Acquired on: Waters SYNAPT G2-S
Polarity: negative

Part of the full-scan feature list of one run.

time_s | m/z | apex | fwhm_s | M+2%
739 | 296.877 | 1.3e3 | 121 | -
739 | 754.707 | 1.1e3 | 141 | -
739 | 518.805 | 1.0e3 | 182 | -
739 | 826.637 | 6.0e2 | 101 | -
739 | 592.734 | 4.0e2 | 70 | -
739 | 141.923 | 3.6e2 | 50 | -
739 | 250.142 | 2.5e2 | 50 | -
739 | 795.692 | 2.4e2 | 73 | -
739 | 317.945 | 2.2e2 | 32 | -
742 | 321.205 | 9.3e2 | 56 | -
742 | 710.723 | 4.4e2 | 20 | -
742 | 806.646 | 1.6e2 | 20 | -
746 | 506.778 | 8.4e2 | 85 | -
746 | 212.918 | 8.3e2 | 85 | -
746 | 464.795 | 6.7e2 | 60 | -
746 | 737.744 | 4.0e2 | 25 | -
746 | 692.668 | 2.3e2 | 68 | -
746 | 396.884 | 2.2e2 | 37 | -
746 | 263.957 | 2.1e2 | 32 | -
751 | 770.680 | 8.8e2 | 138 | -
751 | 237.942 | 7.0e2 | 28 | -
751 | 354.834 | 5.2e2 | 193 | -
751 | 774.629 | 4.0e2 | 56 | -
751 | 690.664 | 2.8e2 | 23 | -
751 | 788.697 | 2.4e2 | 70 | -
754 | 178.049 | 1.2e3 | 262 | -
754 | 700.696 | 9.6e2 | 85 | -
754 | 828.636 | 6.7e2 | 118 | -
754 | 842.614 | 3.9e2 | 68 | -
754 | 271.060 | 3.0e2 | 76 | -
754 | 128.034 | 2.4e2 | 53 | -
754 | 620.736 | 1.8e2 | 48 | -
759 | 812.663 | 8.9e2 | 48 | -
759 | 753.712 | 5.1e2 | 113 | -
759 | 220.952 | 5.0e2 | 178 | -
759 | 438.792 | 4.5e2 | 68 | -
759 | 824.669 | 3.8e2 | 45 | -
759 | 815.672 | 2.7e2 | 41 | -
759 | 134.864 | 2.5e2 | 20 | -
759 | 520.804 | 2.3e2 | 25 | -
762 | 422.819 | 7.0e2 | 141 | -
762 | 450.818 | 6.9e2 | 65 | -
762 | 784.653 | 6.6e2 | 125 | -
762 | 786.656 | 6.2e2 | 57 | -
762 | 534.778 | 6.0e2 | 85 | -
762 | 805.728 | 4.9e2 | 28 | -
762 | 830.636 | 4.8e2 | 37 | -
762 | 281.907 | 3.4e2 | 105 | -
762 | 130.956 | 3.1e2 | 68 | -
762 | 182.919 | 3.1e2 | 57 | -
762 | 718.673 | 3.0e2 | 20 | -
762 | 634.716 | 2.4e2 | 53 | -
762 | 812.704 | 2.4e2 | 52 | -
762 | 601.778 | 2.4e2 | 65 | -
762 | 688.722 | 2.4e2 | 106 | -
762 | 846.649 | 2.2e2 | 32 | -
762 | 346.869 | 1.9e2 | 45 | -
767 | 838.666 | 1.3e3 | 163 | -
767 | 602.763 | 9.9e2 | 173 | -
767 | 686.721 | 9.5e2 | 101 | -
767 | 254.902 | 8.9e2 | 227 | -
767 | 728.704 | 6.4e2 | 73 | -
767 | 758.646 | 3.9e2 | 60 | -
767 | 134.060 | 3.8e2 | 98 | -
767 | 239.065 | 3.6e2 | 48 | -
767 | 632.704 | 3.2e2 | 33 | -
767 | 746.673 | 3.1e2 | 116 | -
767 | 272.873 | 3.0e2 | 76 | -
767 | 840.670 | 2.9e2 | 50 | -
767 | 786.700 | 2.6e2 | 48 | -
767 | 730.709 | 2.5e2 | 37 | -
771 | 658.721 | 9.2e2 | 113 | -
771 | 821.697 | 5.7e2 | 68 | -
771 | 349.893 | 4.3e2 | 98 | -
771 | 702.701 | 3.4e2 | 48 | -
771 | 298.875 | 3.2e2 | 165 | -
771 | 671.751 | 2.6e2 | 20 | -
771 | 833.651 | 2.3e2 | 45 | -
771 | 841.686 | 2.3e2 | 23 | -
774 | 490.804 | 8.1e2 | 234 | -
774 | 328.898 | 4.4e2 | 93 | -
774 | 198.943 | 3.9e2 | 45 | -
774 | 524.748 | 2.7e2 | 28 | -
774 | 748.688 | 2.6e2 | 25 | -
779 | 366.861 | 8.0e2 | 106 | -
779 | 660.721 | 6.5e2 | 61 | -
779 | 844.612 | 4.5e2 | 24 | -
779 | 187.096 | 4.0e2 | 97 | -
779 | 340.859 | 3.4e2 | 45 | -
779 | 440.790 | 3.3e2 | 52 | -
779 | 260.914 | 2.8e2 | 17 | -
779 | 233.970 | 2.0e2 | 25 | -
779 | 286.850 | 2.0e2 | 20 | -
782 | 822.692 | 1.4e3 | 161 | 37
782 | 616.737 | 1.2e3 | 158 | -
782 | 760.650 | 5.1e2 | 20 | -
782 | 702.689 | 3.4e2 | 28 | -
782 | 844.653 | 2.2e2 | 17 | -
782 | 165.040 | 1.4e2 | 24 | -
787 | 726.707 | 1.2e3 | 32 | -
